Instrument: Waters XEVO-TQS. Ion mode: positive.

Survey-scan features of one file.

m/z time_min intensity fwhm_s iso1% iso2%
733.672 0.15 3.1e7 6 - -
757.355 0.25 2.7e7 9 - -
834.354 0.30 2.4e7 8 - -
733.928 0.32 3.2e7 8 - -
761.003 0.34 2.7e7 9 - -
760.683 0.38 2.7e7 24 - -
536.141 0.38 2.7e7 14 - -
733.736 0.40 3.3e7 15 - -
733.864 0.40 3.2e7 71 - -
733.992 0.40 2.9e7 11 - -
714.534 0.42 3.1e7 14 - -
714.598 0.42 2.9e7 18 - -
760.619 0.42 2.8e7 37 - -
714.470 0.42 2.8e7 7 - -
686.755 0.42 2.8e7 14 - -
760.747 0.44 2.7e7 34 - -
686.819 0.44 2.6e7 26 - -
687.075 0.46 2.6e7 8 - -
760.939 0.46 2.5e7 31 - -
760.811 0.50 2.5e7 9 - -
687.139 0.50 2.5e7 9 - -
487.685 0.53 2.7e7 6 - -
609.369 0.57 2.5e7 7 - -
536.077 0.61 2.4e7 22 - -
757.355 0.63 2.4e7 7 - -
535.885 0.63 2.4e7 9 - -
714.854 0.65 2.7e7 13 - -
714.598 0.69 2.5e7 8 - -
715.046 0.69 2.4e7 9 - -
730.152 0.70 2.5e7 16 - -
240.394 0.72 3.0e7 8 - -
240.266 0.72 2.8e7 15 - -
734.056 0.76 2.6e7 17 - -
686.691 0.78 2.8e7 23 - -
760.811 0.78 2.5e7 14 - -
733.800 0.82 3.3e7 53 - -
694.436 0.86 2.7e7 13 - -
686.755 0.86 2.5e7 26 - -
535.821 0.88 2.6e7 23 - -
535.949 0.88 2.5e7 17 - -
327.266 0.89 2.9e7 57 - -
834.290 0.89 2.5e7 11 - -
687.075 0.89 2.3e7 5 - -
714.854 0.95 2.9e7 24 - -
535.885 0.95 2.5e7 16 - -
240.010 0.99 2.7e7 18 - -
712.422 1.05 2.8e7 54 - -
715.110 1.07 2.6e7 6 - -
714.726 1.10 2.6e7 13 - -
714.982 1.12 2.7e7 13 - -
715.046 1.14 2.6e7 21 - -
694.436 1.14 2.4e7 11 - -
733.992 1.18 2.8e7 43 - -
751.018 1.22 2.3e7 5 - -
515.914 1.28 2.0e7 5 - -
362.730 1.28 1.9e7 6 - -
326.369 1.31 2.2e7 7 - -
326.241 1.31 2.1e7 6 - -
182.520 1.33 2.0e7 7 - -
686.371 1.35 2.7e7 7 - -
612.121 1.35 2.6e7 9 - -
683.362 1.37 3.0e7 7 - -
612.185 1.37 2.7e7 8 - -
760.235 1.37 2.6e7 6 - -
831.602 1.37 2.4e7 6 - -
832.818 1.37 2.3e7 6 - -
831.538 1.37 2.2e7 6 - -
612.057 1.39 3.0e7 10 - -
832.946 1.39 2.4e7 9 - -
832.690 1.39 2.3e7 9 - -
832.306 1.39 2.3e7 6 - -
833.010 1.39 2.1e7 8 - -
331.555 1.43 3.5e7 37 - -
515.850 1.43 3.0e7 30 - -
326.433 1.43 2.9e7 64 - -
612.249 1.43 2.4e7 7 - -
487.621 1.45 5.0e7 69 - -
485.764 1.45 4.7e7 64 - -
487.685 1.45 4.3e7 32 - -
515.786 1.45 4.0e7 63 - -
362.666 1.45 4.0e7 58 - -
334.692 1.45 3.9e7 66 - -
513.737 1.45 3.4e7 27 - -
487.749 1.45 3.2e7 17 - -
239.882 1.45 3.2e7 25 - -
240.394 1.45 3.2e7 33 - -
388.336 1.45 3.1e7 18 - -
240.458 1.45 3.0e7 26 - -
388.400 1.45 3.0e7 21 - -
388.464 1.45 2.9e7 18 - -
388.528 1.45 2.8e7 18 - -
388.016 1.45 2.6e7 19 - -
239.818 1.45 2.5e7 22 - -
515.914 1.45 2.5e7 5 - -
387.952 1.45 2.4e7 19 - -
240.522 1.45 2.3e7 22 - -
459.711 1.47 4.5e7 63 - -
240.266 1.47 3.8e7 37 - -
240.202 1.47 3.4e7 67 - -
459.775 1.47 3.2e7 19 - -
388.272 1.47 3.1e7 23 - -
388.208 1.47 3.1e7 19 - -
239.946 1.47 3.0e7 43 - -
388.080 1.47 2.6e7 21 - -
305.692 1.49 2.8e7 25 - -
387.888 1.49 2.4e7 6 - -
752.298 1.50 4.4e7 15 - -
752.362 1.50 4.2e7 11 - -
388.144 1.50 2.8e7 19 - -
752.042 1.52 6.6e7 13 - -
752.106 1.52 6.5e7 13 - -
751.914 1.52 6.4e7 14 - -
751.850 1.52 6.4e7 14 - -
752.170 1.52 6.4e7 13 - -
751.978 1.52 6.4e7 14 - -
751.786 1.52 6.1e7 15 - -
751.658 1.52 6.0e7 13 - -
751.722 1.52 5.9e7 13 - -
751.530 1.52 5.3e7 15 - -
751.594 1.52 5.2e7 15 - -
752.234 1.52 5.0e7 15 - -
751.466 1.52 4.2e7 15 - -
751.402 1.52 3.9e7 14 - -
752.490 1.52 3.9e7 10 - -
752.426 1.52 3.9e7 11 - -
752.554 1.52 3.6e7 10 - -
752.682 1.52 3.2e7 10 - -
753.066 1.52 3.2e7 10 - -
753.130 1.52 3.1e7 9 - -
752.874 1.52 3.1e7 9 - -
752.810 1.52 2.9e7 9 - -
753.002 1.52 2.9e7 10 - -
752.746 1.52 2.9e7 10 - -
752.618 1.52 2.8e7 10 - -
752.938 1.52 2.7e7 8 - -
751.338 1.52 2.7e7 23 - -
753.194 1.52 2.6e7 6 - -
240.138 1.56 3.6e7 31 - -
240.330 1.56 3.4e7 31 - -
240.074 1.56 3.2e7 56 - -
141.802 1.56 2.2e7 10 - -
240.010 1.58 3.3e7 30 - -
116.064 1.58 3.3e7 6 - -
116.192 1.58 3.1e7 5 - -
116.128 1.58 3.0e7 5 - -
115.936 1.58 2.9e7 5 - -
116.000 1.58 2.9e7 5 - -
115.680 1.58 2.5e7 5 - -
116.256 1.58 2.5e7 5 - -
141.674 1.58 2.2e7 10 - -
141.930 1.58 2.2e7 9 - -
141.610 1.58 2.2e7 10 - -
141.994 1.60 2.4e7 14 - -
141.738 1.60 2.3e7 10 - -
141.866 1.60 2.2e7 11 - -
182.391 1.60 2.2e7 10 - -
142.058 1.60 2.0e7 10 - -
142.122 1.60 2.0e7 9 - -
141.481 1.60 2.0e7 5 - -
141.545 1.60 1.8e7 6 - -
142.186 1.60 1.7e7 7 - -
733.800 1.66 3.7e7 63 - -
733.736 1.68 3.9e7 64 - -
733.928 1.68 3.8e7 64 - -
730.152 1.68 3.4e7 13 - -
714.854 1.68 3.2e7 11 - -
714.662 1.68 3.2e7 11 - -
733.992 1.68 3.2e7 56 - -
714.790 1.68 3.2e7 13 - -
714.918 1.68 3.1e7 13 - -
734.120 1.68 3.0e7 14 - -
714.726 1.68 2.9e7 13 - -
714.598 1.68 2.9e7 10 - -
715.110 1.68 2.7e7 9 - -
715.046 1.68 2.6e7 11 - -
715.174 1.68 2.4e7 8 - -
715.302 1.68 2.2e7 9 - -
734.184 1.69 2.7e7 11 - -
734.248 1.69 2.1e7 9 - -
704.741 1.73 2.0e7 6 - -
327.010 1.75 3.6e7 80 - -
326.882 1.75 3.4e7 78 - -
327.074 1.75 3.4e7 74 - -
327.266 1.75 2.8e7 42 - -
694.564 1.75 2.4e7 5 - -
712.422 1.77 4.0e7 62 - -
686.883 1.77 2.9e7 13 - -
687.139 1.77 2.5e7 7 - -
714.534 1.77 2.4e7 10 - -
715.238 1.77 2.4e7 9 - -
687.203 1.77 2.2e7 5 - -
612.377 1.77 2.2e7 7 - -
692.323 1.79 4.4e7 73 - -
694.372 1.79 3.7e7 47 - -
686.755 1.79 3.0e7 13 - -
712.486 1.79 2.9e7 11 - -
760.939 1.79 2.8e7 10 - -
750.890 1.81 3.5e7 15 - -
757.355 1.81 3.1e7 11 - -
751.082 1.81 3.1e7 14 - -
686.563 1.81 3.0e7 46 - -
686.691 1.81 2.8e7 11 - -
760.747 1.81 2.8e7 45 - -
760.875 1.81 2.7e7 11 - -
834.098 1.81 2.7e7 10 - -
687.011 1.81 2.6e7 11 - -
515.594 1.83 1.3e8 7 - -
513.801 1.83 1.3e8 7 - -
515.658 1.83 1.3e8 5 - -
515.722 1.83 1.1e8 5 - -
515.786 1.83 8.5e7 5 - -
513.737 1.83 6.9e7 6 - -
515.914 1.83 5.5e7 5 - -
694.436 1.83 3.2e7 19 - -
686.947 1.83 3.0e7 24 - -
486.084 1.85 1.3e8 8 - -
486.020 1.85 1.3e8 8 - -
485.956 1.85 1.3e8 7 - -
485.892 1.85 1.3e8 6 - -
458.815 1.85 1.3e8 6 - -
515.530 1.85 1.3e8 7 - -
458.879 1.85 1.3e8 6 - -
458.751 1.85 1.3e8 7 - -
515.210 1.85 1.3e8 7 - -
515.274 1.85 1.3e8 7 - -
515.338 1.85 1.3e8 6 - -
515.402 1.85 1.3e8 7 - -
515.466 1.85 1.3e8 7 - -
515.146 1.85 1.3e8 7 - -
515.082 1.85 1.3e8 6 - -
515.018 1.85 1.3e8 7 - -
514.954 1.85 1.3e8 7 - -
514.890 1.85 1.3e8 7 - -
514.826 1.85 1.3e8 8 - -
486.724 1.85 1.3e8 6 - -
486.661 1.85 1.3e8 7 - -
457.791 1.85 1.3e8 8 - -
486.596 1.85 1.3e8 8 - -
486.532 1.85 1.3e8 8 - -
486.468 1.85 1.3e8 9 - -
458.943 1.85 1.3e8 6 - -
459.135 1.85 1.3e8 6 - -
459.455 1.85 1.3e8 6 - -
459.327 1.85 1.3e8 6 - -
459.391 1.85 1.3e8 5 - -
459.263 1.85 1.3e8 6 - -
459.007 1.85 1.3e8 6 - -
459.199 1.85 1.3e8 6 - -
485.828 1.85 1.3e8 6 - -
459.071 1.85 1.3e8 5 - -
486.789 1.85 1.3e8 5 - -
459.519 1.85 1.3e8 6 - -
459.583 1.85 1.2e8 6 - -
486.853 1.85 1.2e8 5 - -
459.647 1.85 1.0e8 6 - -
487.429 1.85 1.0e8 5 - -
457.727 1.85 1.0e8 6 - -
486.917 1.85 9.9e7 6 - -
486.981 1.85 9.9e7 5 - -
487.173 1.85 9.7e7 6 - -
487.365 1.85 9.6e7 6 - -
487.301 1.85 9.6e7 6 - -
487.109 1.85 9.1e7 5 - -
487.045 1.85 9.1e7 6 - -
487.493 1.85 9.1e7 6 - -
487.237 1.85 9.0e7 6 - -
487.557 1.85 8.9e7 5 - -
487.621 1.85 8.3e7 5 - -
459.711 1.85 8.2e7 5 - -
485.764 1.85 8.0e7 6 - -
515.850 1.85 6.5e7 5 - -
487.685 1.85 6.2e7 5 - -
609.369 1.87 2.5e7 11 - -
326.498 1.89 3.4e7 42 - -
326.305 1.89 2.8e7 5 - -
362.602 1.90 5.1e7 33 - -
362.666 1.90 3.6e7 11 - -
326.369 1.90 2.7e7 9 - -
359.594 1.92 5.0e7 40 - -
240.074 1.94 3.8e7 23 - -
240.330 1.94 3.5e7 26 - -
239.882 1.94 3.3e7 18 - -
240.202 1.96 3.9e7 34 - -
240.394 1.96 3.8e7 21 - -
240.138 1.96 3.8e7 29 - -
240.266 1.96 3.6e7 24 - -
240.010 1.96 3.4e7 17 - -
239.946 1.96 3.3e7 17 - -
240.458 1.96 3.2e7 9 - -
239.818 1.98 2.9e7 9 - -
305.628 2.00 4.8e7 29 - -
334.692 2.00 4.6e7 38 - -
760.939 2.09 2.8e7 16 - -
730.152 2.19 2.6e7 22 - -
761.003 2.19 2.6e7 14 - -
760.619 2.21 2.8e7 30 - -
734.120 2.21 2.6e7 13 - -
733.864 2.23 3.6e7 63 - -
760.683 2.23 2.8e7 31 - -
182.391 2.36 3.1e7 13 - -
834.546 2.36 2.8e7 13 - -
834.418 2.38 3.1e7 32 - -
734.056 2.40 3.1e7 66 - -
730.152 2.40 3.0e7 8 - -
183.032 2.42 8.0e7 58 - -
182.648 2.42 7.2e7 61 - -
182.456 2.42 5.1e7 39 - -
183.096 2.44 8.0e7 61 - -
327.266 2.44 2.9e7 9 - -
761.003 2.44 2.7e7 10 - -
760.811 2.46 2.9e7 31 - -
326.433 2.46 2.8e7 8 - -
182.520 2.49 6.0e7 50 - -
139.113 2.49 3.3e7 17 - -
182.584 2.51 6.5e7 51 - -
834.290 2.51 3.7e7 42 - -
138.985 2.51 3.3e7 24 - -
139.049 2.51 3.1e7 25 - -
760.939 2.51 2.8e7 10 - -
834.482 2.53 2.8e7 29 - -
183.288 2.55 4.7e7 42 - -
686.947 2.55 2.8e7 19 - -
182.968 2.57 8.6e7 55 - -
182.904 2.57 8.3e7 59 - -
182.840 2.57 8.1e7 59 - -
182.776 2.57 7.6e7 71 - -
183.160 2.57 7.3e7 74 - -
183.224 2.57 6.4e7 50 - -
138.857 2.57 3.4e7 22 - -
760.875 2.57 2.8e7 10 - -
182.712 2.65 7.5e7 71 - -
141.802 2.65 5.5e7 49 - -
141.610 2.65 4.8e7 48 - -
141.930 2.67 5.5e7 59 - -
141.674 2.67 5.2e7 49 - -
141.738 2.67 5.1e7 48 - -
141.866 2.67 5.1e7 57 - -
142.058 2.67 5.1e7 61 - -
142.122 2.67 5.0e7 54 - -
141.481 2.67 4.7e7 37 - -
142.186 2.67 4.5e7 49 - -
486.789 2.72 3.5e7 10 - -
141.994 2.74 5.3e7 49 - -
141.545 2.74 4.9e7 47 - -
686.563 2.76 4.0e7 26 - -
89.110 2.76 4.0e7 7 - -
733.672 2.76 3.7e7 73 - -
834.226 2.84 4.0e7 56 - -
686.691 2.84 3.7e7 13 - -
173.108 2.88 5.1e7 43 - -
760.427 2.88 4.1e7 80 - -
536.589 2.88 4.0e7 14 - -
173.044 2.89 6.2e7 38 - -
536.269 2.89 5.6e7 40 - -
89.430 2.89 5.6e7 23 - -
89.110 2.89 4.5e7 9 - -
89.238 2.91 5.4e7 23 - -
172.596 2.91 5.0e7 33 - -
89.174 2.91 4.9e7 23 - -
89.750 2.91 4.8e7 19 - -
692.323 2.91 4.6e7 17 - -
537.037 2.91 4.0e7 8 - -
326.946 2.91 4.0e7 8 - -
536.717 2.91 3.9e7 11 - -
172.852 2.93 5.8e7 40 - -
172.916 2.93 5.7e7 41 - -
89.686 2.93 5.6e7 25 - -
536.525 2.93 4.2e7 25 - -
536.909 2.93 4.1e7 15 - -
536.013 2.95 7.5e7 46 - -
535.885 2.95 7.3e7 49 - -
535.757 2.95 7.3e7 42 - -
536.141 2.95 7.1e7 42 - -
535.821 2.95 7.0e7 45 - -
172.788 2.95 6.0e7 38 - -
612.313 2.95 5.9e7 159 - -
89.494 2.95 5.8e7 24 - -
172.724 2.95 5.5e7 41 - -
535.501 2.95 5.4e7 30 - -
172.660 2.95 5.2e7 38 - -
172.532 2.95 4.8e7 29 - -
536.781 2.95 4.2e7 18 - -
537.101 2.95 4.2e7 16 - -
172.468 2.95 4.0e7 23 - -
536.653 2.95 4.0e7 17 - -
327.138 2.95 4.0e7 17 - -
536.205 2.97 6.4e7 47 - -
172.980 2.97 5.7e7 39 - -
535.565 2.97 5.7e7 39 - -
612.505 2.97 4.7e7 31 - -
834.162 2.97 4.2e7 81 - -
327.074 2.97 4.2e7 22 - -
326.561 2.97 4.1e7 15 - -
535.949 2.99 7.5e7 42 - -
536.077 2.99 7.0e7 43 - -
535.629 2.99 6.6e7 43 - -
89.622 2.99 5.7e7 25 - -
89.366 2.99 5.6e7 23 - -
173.172 2.99 5.5e7 33 - -
612.377 2.99 5.4e7 130 - -
